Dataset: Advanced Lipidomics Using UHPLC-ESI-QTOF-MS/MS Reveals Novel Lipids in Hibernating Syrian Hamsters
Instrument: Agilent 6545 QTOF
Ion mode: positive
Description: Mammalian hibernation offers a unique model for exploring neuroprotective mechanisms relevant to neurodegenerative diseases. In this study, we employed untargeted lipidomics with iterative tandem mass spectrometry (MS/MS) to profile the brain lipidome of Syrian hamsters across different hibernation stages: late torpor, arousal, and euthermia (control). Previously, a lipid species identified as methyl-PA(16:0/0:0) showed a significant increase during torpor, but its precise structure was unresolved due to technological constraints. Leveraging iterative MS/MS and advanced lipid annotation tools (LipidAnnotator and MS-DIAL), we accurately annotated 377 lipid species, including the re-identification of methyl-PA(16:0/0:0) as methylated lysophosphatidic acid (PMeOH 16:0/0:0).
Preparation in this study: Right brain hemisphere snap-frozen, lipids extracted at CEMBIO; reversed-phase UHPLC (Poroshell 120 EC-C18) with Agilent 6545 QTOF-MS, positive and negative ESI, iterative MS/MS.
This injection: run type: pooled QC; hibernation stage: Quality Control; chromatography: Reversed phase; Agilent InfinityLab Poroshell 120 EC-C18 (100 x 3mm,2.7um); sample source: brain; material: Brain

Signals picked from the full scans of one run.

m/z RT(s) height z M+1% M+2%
496.420 34 9.7e2 - - -
164.927 36 9.3e2 - - -
149.100 38 8.6e2 - - -
443.305 40 2.1e3 - - -
395.305 40 1.6e3 - - -
457.322 40 1.2e3 - - -
423.336 40 1.1e3 - - -
409.320 40 1.1e3 - - -
540.446 40 9.4e2 - - -
343.054 41 6.7e3 - - -
287.087 41 6.5e3 - - -
158.045 41 5.6e3 - - -
277.104 41 5.2e3 - - -
452.394 41 8.5e2 - - -
430.388 41 7.9e2 - - -
276.143 42 5.3e3 - - -
176.092 42 4.9e3 - - -
128.071 42 1.3e3 - - -
319.018 42 1.1e3 - - -
283.019 43 5.8e3 - - -
204.123 43 4.5e3 - - -
164.127 43 4.3e3 - - -
348.069 43 3.6e3 - - -
101.071 43 3.3e3 - - -
144.102 43 2.8e3 - - -
116.035 43 2.2e3 - - -
112.051 43 1.9e3 - - -
109.029 43 1.9e3 - - -
182.082 43 1.0e3 - - -
564.359 44 6.6e3 1 29 -
520.333 44 6.3e3 - - -
608.385 44 6.0e3 - - -
476.306 44 5.7e3 - - -
178.009 44 4.9e3 - - -
148.004 44 4.8e3 - - -
291.070 44 4.3e3 - - -
652.411 44 4.3e3 - - -
199.991 44 2.8e3 - - -
241.155 44 2.1e3 - - -
162.149 45 8.4e3 - - -
